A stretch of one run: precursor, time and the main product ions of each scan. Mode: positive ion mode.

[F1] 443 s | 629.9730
+++ (> 30 %) at m/z 102.0664	124.0798	133.0852	146.0931	155.0986	177.1121	221.1385.
++ (5–30 %) at m/z 117.0906	131.0699	134.0886	144.0763	166.0899	168.1069	188.1025	190.1205	199.1251	210.1161	232.1296	243.1513	254.1425	265.1651	309.1904.

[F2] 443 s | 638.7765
+++ (> 30 %) at m/z 102.0664	124.0800	133.0853	146.0933	155.0986	177.1123.
++ (5–30 %) at m/z 117.0904	131.0696	144.0763	166.0899	168.1072	175.0962	188.1034	190.1195	199.1249	210.1159	221.1381	232.1292	243.1513	254.1420	265.1649	309.1907.

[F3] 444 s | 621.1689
+++ (> 30 %) at m/z 102.0664	124.0800	133.0853	146.0931	155.0990	177.1121	221.1385.
++ (5–30 %) at m/z 117.0908	131.0701	144.0760	166.0901	168.1067	188.1031	190.1207	199.1252	210.1168	232.1288	243.1513	254.1419	265.1649	276.1562	619.3618.

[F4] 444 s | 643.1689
+++ (> 30 %) at m/z 102.0664	124.0802	133.0854	146.0935	177.1123	221.1384.
++ (5–30 %) at m/z 117.0902	131.0699	134.0888	144.0767	155.0988	166.0899	168.1071	188.1034	190.1201	199.1247	210.1167	232.1290	243.1510	254.1423	265.1649	309.1907.

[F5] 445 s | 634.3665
+++ (> 30 %) at m/z 102.0666	124.0800	133.0852	146.0932	155.0989	177.1120	221.1385.
++ (5–30 %) at m/z 117.0899	131.0693	144.0763	166.0902	168.1067	188.1030	190.1203	199.1252	210.1157	212.1327	232.1296	243.1517	254.1425	265.1646	309.1919.

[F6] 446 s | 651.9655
+++ (> 30 %) at m/z 102.0661	124.0800	133.0853	146.0931	155.0985	177.1122.
++ (5–30 %) at m/z 117.0898	131.0695	144.0765	166.0904	168.1065	188.1030	190.1203	199.1252	210.1164	212.1335	221.1383	232.1288	243.1517	254.1429	265.1649	309.1911.

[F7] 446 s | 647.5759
+++ (> 30 %) at m/z 102.0663	124.0797	133.0853	146.0935	155.0986	177.1124	221.1385.
++ (5–30 %) at m/z 117.0903	131.0698	144.0761	166.0898	168.1072	188.1027	190.1210	199.1253	210.1158	212.1325	232.1301	243.1512	254.1421	265.1644	309.1915.

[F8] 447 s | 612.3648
+++ (> 30 %) at m/z 102.0665	124.0796	133.0852	146.0930	177.1121	221.1389.
++ (5–30 %) at m/z 117.0897	144.0775	155.0989	166.0898	168.1076	188.1029	190.1199	199.1259	210.1161	228.1466	232.1309	243.1514	254.1432	265.1644	313.1444.
+ (≤ 5 %) at m/z 212.1338.

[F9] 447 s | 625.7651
+++ (> 30 %) at m/z 102.0666	124.0800	133.0850	146.0932	155.0985	177.1124	221.1386.
++ (5–30 %) at m/z 117.0901	144.0765	166.0903	168.1072	188.1028	190.1196	199.1260	210.1163	243.1513	254.1413	265.1649	309.1903.
+ (≤ 5 %) at m/z 134.0883	175.0970	232.1288.

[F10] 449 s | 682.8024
+++ (> 30 %) at m/z 102.0662	124.0799	133.0851	146.0931	177.1123	221.1386.
++ (5–30 %) at m/z 117.0902	131.0695	144.0762	155.0987	166.0901	168.1070	188.1027	190.1205	199.1249	210.1150	232.1294	243.1518	254.1426	265.1652	276.1555	309.1887.

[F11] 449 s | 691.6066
+++ (> 30 %) at m/z 102.0663	124.0799	133.0854	146.0932	177.1124	221.1385.
++ (5–30 %) at m/z 117.0902	131.0699	144.0764	155.0987	166.0900	168.1072	188.1034	190.1202	199.1251	210.1157	212.1330	232.1299	243.1518	254.1424	265.1641	309.1907.

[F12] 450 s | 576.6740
+++ (> 30 %) at m/z 102.0664	124.0799	133.0853	146.0932	155.0985	177.1123.
++ (5–30 %) at m/z 111.0719	117.0898	131.0693	134.0887	144.0763	166.0901	168.1071	175.0966	188.1034	190.1198	199.1256	210.1158	221.1383	232.1299	243.1511	265.1657.

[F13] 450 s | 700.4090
+++ (> 30 %) at m/z 102.0664	124.0799	133.0854	146.0929	177.1123	221.1389.
++ (5–30 %) at m/z 117.0904	144.0769	155.0988	166.0901	168.1068	188.1037	190.1208	199.1252	210.1165	232.1293	243.1513	254.1435	265.1650	355.2709	698.0594	698.3898.

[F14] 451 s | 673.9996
+++ (> 30 %) at m/z 102.0664	124.0799	133.0853	146.0932	155.0990	177.1118	221.1384.
++ (5–30 %) at m/z 117.0903	144.0766	166.0901	168.1067	188.1037	190.1201	199.1255	210.1167	232.1301	243.1518	254.1438	265.1646	270.1707	287.1964	309.1834.

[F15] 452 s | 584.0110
+++ (> 30 %) at m/z 102.0662	124.0801	133.0852	146.0931	155.0984	177.1122	299.1650.
++ (5–30 %) at m/z 117.0904	131.0695	134.0882	144.0763	166.0901	168.1066	188.1034	190.1203	199.1255	210.1160	221.1385	232.1283	243.1521	265.1658	309.1817.

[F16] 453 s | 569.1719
+++ (> 30 %) at m/z 102.0663	124.0801	133.0856	146.0929	155.0986	177.1121	287.1962.
++ (5–30 %) at m/z 117.0896	133.0599	134.0889	144.0764	166.0894	168.1075	188.1023	190.1201	199.1243	210.1167	221.1385	232.1290	243.1511	265.1646	270.1704.

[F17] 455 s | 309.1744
+++ (> 30 %) at m/z 155.0418	184.2058	270.1482.
++ (5–30 %) at m/z 105.0671	112.0670	114.1100	126.0976	127.0156	129.0701	134.0268	136.9720	137.0099	138.0146	152.9426	153.9584	170.9135	185.2093	211.1658	230.2130	252.2650	292.1580	294.1643.

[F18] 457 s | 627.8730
+++ (> 30 %) at m/z 102.0662	124.0799	133.0854	146.0931	177.1123.
++ (5–30 %) at m/z 117.0902	131.0691	144.0765	155.0979	166.0891	168.1067	188.1021	190.1197	199.1253	210.1154	221.1383	232.1282	243.1519	254.1435	265.1640	276.1546	299.1651.

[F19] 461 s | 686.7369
+++ (> 30 %) at m/z 102.0662	124.0798	133.0853	146.0934	177.1117.
++ (5–30 %) at m/z 117.0904	131.0695	134.0881	144.0762	155.0985	166.0898	168.1068	188.1040	210.1165	221.1390	232.1297	236.1281	254.1425	429.1891.
+ (≤ 5 %) at m/z 111.0724	173.0978	221.1165.

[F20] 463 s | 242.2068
+++ (> 30 %) at m/z 240.1017.
++ (5–30 %) at m/z 95.0841	152.0614	153.0682	165.0710	193.0869	194.0970	196.2034	211.0983	225.0780	239.0943.
+ (≤ 5 %) at m/z 125.9863	128.0614	181.0641	195.0792	196.0761	197.0578	197.0814	212.1063	222.0917	224.0714	226.0810.

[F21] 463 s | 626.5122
+++ (> 30 %) at m/z 102.0663	124.0797	133.0852	177.1117.
++ (5–30 %) at m/z 117.0904	131.0690	144.0766	146.0929	155.0992	166.0899	168.1066	188.1028	190.1203	199.1254	210.1154	221.1388.
+ (≤ 5 %) at m/z 111.0720	113.0590	115.0744	134.0889	175.0975	232.1308.

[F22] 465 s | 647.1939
+++ (> 30 %) at m/z 102.0662	124.0799	133.0854	146.0930	177.1121.
++ (5–30 %) at m/z 117.0903	144.0763	155.0986	166.0900	168.1069	175.0968	188.1027	190.1200	199.1252	210.1158	212.1328	221.1383	232.1292	243.1508	254.1422	265.1642	351.0857.

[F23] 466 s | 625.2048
+++ (> 30 %) at m/z 102.0663	124.0799	133.0852	177.1122.
++ (5–30 %) at m/z 113.0584	117.0899	131.0699	134.0887	144.0763	146.0939	155.0987	166.0898	168.1071	188.1035	221.1386.
+ (≤ 5 %) at m/z 111.0714	175.0968	178.1178	190.1215	199.1256	210.1157	254.1397.

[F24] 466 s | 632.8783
+++ (> 30 %) at m/z 102.0663	124.0799	133.0853	146.0931	177.1122.
++ (5–30 %) at m/z 111.0715	117.0895	131.0689	134.0882	144.0760	155.0992	166.0902	168.1066	175.0953	188.1030	190.1199	221.1390	232.1286.
+ (≤ 5 %) at m/z 178.1154	210.1164	243.1517	254.1419.

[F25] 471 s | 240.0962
+++ (> 30 %) at m/z 152.0616	153.0691	165.0698	167.0852	193.0881	194.0964	222.0915	225.0787.
++ (5–30 %) at m/z 128.0612	166.0765	168.0827	176.0616	179.0729	181.0652	195.0800	195.1007	196.0767	197.0831	198.0689	210.0908	223.0958	226.0812.

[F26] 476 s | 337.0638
+++ (> 30 %) at m/z 101.9486	134.9555	179.9635	185.1670	301.0710.
++ (5–30 %) at m/z 97.1046	105.0318	106.0641	132.9402	197.9744	199.1426	213.0675	237.0900	260.2024	268.0385	272.0297	292.0352	294.9917	295.9974	299.0913	305.9825	335.1936.

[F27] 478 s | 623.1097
+++ (> 30 %) at m/z 102.0665	124.0800	133.0853	146.0933	177.1124	323.0523.
++ (5–30 %) at m/z 117.0904	134.0888	144.0758	155.0985	166.0899	168.1061	188.1033	221.1383	310.1627	313.1450	320.1820	324.0553	329.1851	470.2134	477.2253	595.3948.

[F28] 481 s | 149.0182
+++ (> 30 %) at m/z 103.0531	121.0376.
++ (5–30 %) at m/z 95.0836	102.9267	104.0563	104.9657	105.0610	106.0632	108.9577	116.9757	122.0304	128.0616	131.0484	135.1050	138.9335.
+ (≤ 5 %) at m/z 95.0480	104.9934	105.0446	115.0520	124.0599	134.9181	137.0472.

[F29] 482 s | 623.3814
+++ (> 30 %) at m/z 102.0662	124.0799	133.0852	146.0931	177.1120.
++ (5–30 %) at m/z 117.0900	131.0694	134.0882	144.0765	155.0986	166.0905	168.1069	188.1032	221.1392	232.1283	623.3889.
+ (≤ 5 %) at m/z 99.0798	111.0719	113.0589	175.0973	199.1253	254.1433.

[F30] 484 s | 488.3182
+++ (> 30 %) at m/z 102.0660	124.0792	133.0848	146.0925.
++ (5–30 %) at m/z 111.0734	115.0749	117.0903	155.0967	168.1075	177.1140	188.1006	207.0905	213.1590	221.1384	245.0773	266.9758	270.1847	293.1603	312.2855	317.0411	334.0233	463.7559.

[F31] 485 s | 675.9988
+++ (> 30 %) at m/z 102.0663	124.0798	133.0852	146.0929	177.1121.
++ (5–30 %) at m/z 113.0586	117.0898	131.0700	134.0885	144.0764	155.0981	166.0897	168.1072	188.1033	190.1191	199.1257	210.1166	221.1386	254.1431.
+ (≤ 5 %) at m/z 99.0784	149.0839	193.1119.

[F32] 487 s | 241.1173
+++ (> 30 %) at m/z 107.0482	135.0435	152.0616	165.0699	211.0748	212.0827	213.0890.
++ (5–30 %) at m/z 103.0531	105.0685	115.0536	128.0615	134.0360	135.0799	141.0694	163.0755	166.0758	167.0852	177.0694	183.0802	194.0723	195.0800	197.0596.

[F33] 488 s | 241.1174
+++ (> 30 %) at m/z 107.0482	135.0433	165.0697	211.0753	212.0827	213.0895.
++ (5–30 %) at m/z 103.0532	105.0687	128.0614	134.0356	135.0797	137.0591	141.0696	152.0615	163.0753	166.0762	167.0851	177.0696	183.0806	194.0728	195.0798	197.0598.

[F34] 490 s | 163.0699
+++ (> 30 %) at m/z 107.0502	107.1089	117.0559	135.0795.
++ (5–30 %) at m/z 97.9912	98.0945	102.0331	106.0652	113.0675	113.9623	120.0574	121.0771	122.0829	128.0596	131.0578	133.0759	135.0519	137.0986	139.0515	139.0840	140.0684	147.9247.

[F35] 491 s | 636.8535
+++ (> 30 %) at m/z 102.0665	124.0798	133.0854	146.0931	177.1118.
++ (5–30 %) at m/z 115.0737	117.0900	131.0694	134.0888	144.0762	155.0984	166.0902	168.1073	175.0956	188.1031	199.1247	221.1375.
+ (≤ 5 %) at m/z 111.0723	113.0595	190.1198	210.1171	265.1645.

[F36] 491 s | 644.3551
+++ (> 30 %) at m/z 102.0662	124.0801	133.0852	146.0930	177.1123.
++ (5–30 %) at m/z 117.0900	131.0698	134.0885	144.0764	155.0977	166.0898	168.1062	188.1032	221.1385.
+ (≤ 5 %) at m/z 99.0793	111.0716	113.0592	115.0750	175.0973	190.1188	199.1242	232.1284.

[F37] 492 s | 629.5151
+++ (> 30 %) at m/z 102.0663	124.0801	133.0854	146.0931	177.1122.
++ (5–30 %) at m/z 113.0579	117.0902	131.0688	144.0759	155.0986	166.0900	168.1064	188.1037	190.1197	210.1163	221.1386	325.1788.
+ (≤ 5 %) at m/z 99.0795	115.0750	134.0879	175.0958	193.1109.

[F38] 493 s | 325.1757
+++ (> 30 %) at m/z 117.0688	120.0799	134.9765	152.9458	166.0844	198.2210	309.9803.
++ (5–30 %) at m/z 118.9821	119.0771	121.0345	123.0104	131.0486	150.9542	168.9175	170.9570	186.9236	262.1989	267.0511	287.0568	295.0566	298.0482	310.1565.

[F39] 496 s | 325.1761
+++ (> 30 %) at m/z 117.0686	120.0800	325.1798.
++ (5–30 %) at m/z 103.0531	115.0548	121.0838	131.0857	152.9464	166.0855	198.2222.
+ (≤ 5 %) at m/z 118.0713	118.9825	129.0701	137.9222	150.0625	167.0909	168.9171	199.2249	203.0357	244.2264	245.0805	261.1839.

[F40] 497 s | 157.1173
+++ (> 30 %) at m/z 115.0529	127.0537	128.0605	153.0681	155.0612.
++ (5–30 %) at m/z 100.9881	101.0343	102.0458	105.0451	110.0191	112.0609	116.0549	117.0665	125.0379	129.0633	129.0786	142.0913	151.0574	152.0598	154.0757	154.0972	155.0846.

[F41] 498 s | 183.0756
+++ (> 30 %) at m/z 115.0521	128.0614	129.0674	153.0698	155.0605	157.0640	165.0696.
++ (5–30 %) at m/z 97.0978	97.9671	103.0526	105.0685	127.0536	127.9731	128.9617	130.0734	141.0684	145.0632	152.0614	154.0761	155.0843	156.0891	158.0683.

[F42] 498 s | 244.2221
+++ (> 30 %) at m/z 107.0482	135.0430	152.0619	165.0708	198.2222	211.0750	212.0818.
++ (5–30 %) at m/z 95.0843	98.0594	103.0534	105.0701	115.0530	117.0676	120.0792	129.0696	147.0417	149.0553	152.0931	154.0708	163.0750	167.0859	194.0721.

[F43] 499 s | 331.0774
+++ (> 30 %) at m/z 104.0515	128.0614	143.0852	150.0574.
++ (5–30 %) at m/z 115.0538	129.0684	133.0310	141.0687	144.0886	155.0597	157.1012	286.1428	331.0821.
+ (≤ 5 %) at m/z 102.0536	106.0471	134.0356	167.0849	181.1018	185.0971	240.1374	298.0476	299.0493.

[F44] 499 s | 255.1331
+++ (> 30 %) at m/z 107.0476	134.9548	135.0433	167.0829.
++ (5–30 %) at m/z 95.0813	96.0684	109.0242	109.1000	118.0708	119.0871	128.0647	129.0676	132.0793	155.0842	165.0668	176.0623	183.0807	191.0921	213.0933	222.0892	226.0836	252.2320.

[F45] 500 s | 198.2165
+++ (> 30 %) at m/z 115.0532	117.0688	128.0614	129.0691	153.0691	154.0769	155.0847.
++ (5–30 %) at m/z 105.0438	116.0596	118.0723	127.0531	141.0695	143.0851	152.0614	155.0598	156.0631	156.0884	165.0694	183.0799.
+ (≤ 5 %) at m/z 105.0689	130.0716	133.0641.

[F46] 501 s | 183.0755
+++ (> 30 %) at m/z 115.0534	128.0613	129.0688	153.0693	154.0767	155.0604	155.0845	165.0702.
++ (5–30 %) at m/z 97.9669	105.0443	116.0571	127.0532	130.0723	139.0529	141.0679	152.0614	156.0625	156.0883	164.0607	166.0747	168.0557	181.0637.

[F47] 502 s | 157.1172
+++ (> 30 %) at m/z 115.0533	127.0529	128.0614	129.0685	152.0618	153.0692	155.0601	155.0852.
++ (5–30 %) at m/z 102.0438	116.0597	126.0453	141.0684	142.0776	145.0638	151.0551	154.0766.
+ (≤ 5 %) at m/z 127.1152	129.0436	130.0723	139.0528	144.0788	146.0677.

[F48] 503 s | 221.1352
+++ (> 30 %) at m/z 121.0267	149.0231	191.0833.
++ (5–30 %) at m/z 105.0326	107.0486	110.0584	111.9848	115.0010	118.0385	123.0422	128.0562	134.9553	136.9714	148.0340	150.0263	152.9527	161.0650	165.0711	166.0784	184.0563	199.0764	204.0982.

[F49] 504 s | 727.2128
+++ (> 30 %) at m/z 102.0667	124.0803	133.0853	146.0929	177.1118.
++ (5–30 %) at m/z 113.0590	115.0737	117.0919	131.0706	144.0766	155.0986	166.0893	168.1081	188.1046	190.1198	210.1174	221.1366	229.0863	241.1225	271.1310	437.1908	441.2943.

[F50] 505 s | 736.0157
+++ (> 30 %) at m/z 102.0659	124.0798	133.0855	146.0927	177.1123.
++ (5–30 %) at m/z 99.0790	113.0594	115.0752	117.0902	122.0617	131.0690	144.0780	155.0971	166.0899	188.1027	199.1246	221.1380	229.0857	241.1231	271.1348	505.2387	697.8918.

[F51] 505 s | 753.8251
+++ (> 30 %) at m/z 102.0664	124.0801	133.0853	177.1115.
++ (5–30 %) at m/z 99.0789	113.0594	117.0908	131.0710	134.0891	144.0767	146.0931	155.0984	166.0888	168.1066	178.1158	188.1031	190.1207	199.1237	210.1148	212.1332	221.1371	271.1339.

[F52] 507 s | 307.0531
+++ (> 30 %) at m/z 118.0638	135.0911.
++ (5–30 %) at m/z 95.0854	105.0307	106.0636	111.1170	136.0940	136.9733	170.9534	199.1790	203.1557	248.1738	270.1479.
+ (≤ 5 %) at m/z 107.0482	109.1005	120.0784	134.9552	137.0153	175.0361	228.1015	229.0881	290.1064.

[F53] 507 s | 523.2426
+++ (> 30 %) at m/z 102.0665	105.0324	124.0799	133.0857	177.1120	241.1229	281.1184.
++ (5–30 %) at m/z 144.0772	146.0927	155.0984	166.0904	168.1055	199.0760	242.1261	253.1223	282.1197	358.1589	371.1661	414.1850	505.2364	506.2404	523.2490.

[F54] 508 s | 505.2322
+++ (> 30 %) at m/z 102.0664	124.0794	133.0854	135.0912.
++ (5–30 %) at m/z 99.0805	106.0647	111.0703	117.0895	144.0774	146.0948	166.0897	168.1066	175.0937	177.1115	199.1815	205.0492	213.0903	221.1225	227.1777	232.1311	248.1760	249.0777.

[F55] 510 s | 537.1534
+++ (> 30 %) at m/z 102.0666	124.0799	133.0851	177.1119.
++ (5–30 %) at m/z 99.0790	115.0744	117.0901	144.0763	146.0927	155.0977	166.0894	168.1067	188.1029	199.1244	210.1168	221.1383	252.1928.
+ (≤ 5 %) at m/z 111.0721	113.0590	122.0635	131.0699	190.1195.

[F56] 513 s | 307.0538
+++ (> 30 %) at m/z 118.0639	135.0912.
++ (5–30 %) at m/z 106.0638	107.0665	134.9543	136.9732	199.1795	203.1543	227.1737	248.1758.
+ (≤ 5 %) at m/z 136.0944	145.0743	152.9485	163.0900	184.1579	209.1182	220.0849	228.1746	251.1068	276.1750	290.8855	305.1599.

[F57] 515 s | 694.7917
+++ (> 30 %) at m/z 102.0662	124.0797	133.0853	144.0756	177.1118.
++ (5–30 %) at m/z 99.0790	113.0590	115.0745	117.0899	131.0679	134.0887	146.0935	155.0982	157.1211	166.0899	168.1069	188.1029	190.1194	210.1175	221.1384	232.1295	265.1428.

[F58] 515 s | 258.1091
+++ (> 30 %) at m/z 226.0858	254.0814	255.0842.
++ (5–30 %) at m/z 117.0692	128.0624	129.0690	134.9557	157.0660	198.0905	212.2362	213.2379	225.0778	227.0885	256.0880.
+ (≤ 5 %) at m/z 110.0578	111.0422	115.0525	136.9550	152.0603	156.0665	168.0811	210.0537.

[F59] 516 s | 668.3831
+++ (> 30 %) at m/z 102.0664	124.0798	133.0853	146.0931	177.1120.
++ (5–30 %) at m/z 99.0796	115.0739	117.0899	131.0700	134.0886	144.0759	155.0981	157.1218	166.0903	168.1074	188.1029	210.1161	221.1379	232.1292.
+ (≤ 5 %) at m/z 113.0581	190.1196	199.1250.

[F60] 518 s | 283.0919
+++ (> 30 %) at m/z 220.0891	268.0739	270.0521	283.0959.
++ (5–30 %) at m/z 184.0515	191.0853	192.0932	193.0959	197.0607	202.0764	212.0474	213.0526	221.0910	227.0346	239.0314	240.0415	240.0759	241.0480	242.0572	250.0628	269.0434	271.0562.

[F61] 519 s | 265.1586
+++ (> 30 %) at m/z 97.9665	120.0789	134.9556.
++ (5–30 %) at m/z 105.0320	107.0477	113.9633	114.9700	118.9201	121.0853	132.0474	136.9986	141.0013	143.0119	148.0195	152.0689	152.9641	167.9419	169.0969	187.0055	191.0873	242.0812	261.1379.

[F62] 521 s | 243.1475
+++ (> 30 %) at m/z 98.0570	120.0799.
++ (5–30 %) at m/z 104.9939	109.0094	114.0355	129.0708	132.9686	136.9324	149.0036	153.0722	154.0605	165.0340	165.0694	172.1257	183.0801	194.0938	198.1022	199.0414	200.0034	226.0845	227.1042	240.1026.

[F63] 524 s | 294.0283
+++ (> 30 %) at m/z 120.0455	148.0763	190.0332	190.0849	205.1125	227.1110	236.0839	280.1357	281.1398.
++ (5–30 %) at m/z 115.0555	116.0192	120.0776	154.9783	175.0317	176.0148	191.0828	193.1011	197.0132	203.0332	244.1780	253.1046	260.0267.

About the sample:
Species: Photorhabdus or Xenorhabdus
Instrument: impact
Preparation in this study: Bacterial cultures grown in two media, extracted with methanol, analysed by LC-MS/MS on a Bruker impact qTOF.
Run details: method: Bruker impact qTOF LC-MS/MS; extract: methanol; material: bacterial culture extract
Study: PhotoXeno Thai screen
MassIVE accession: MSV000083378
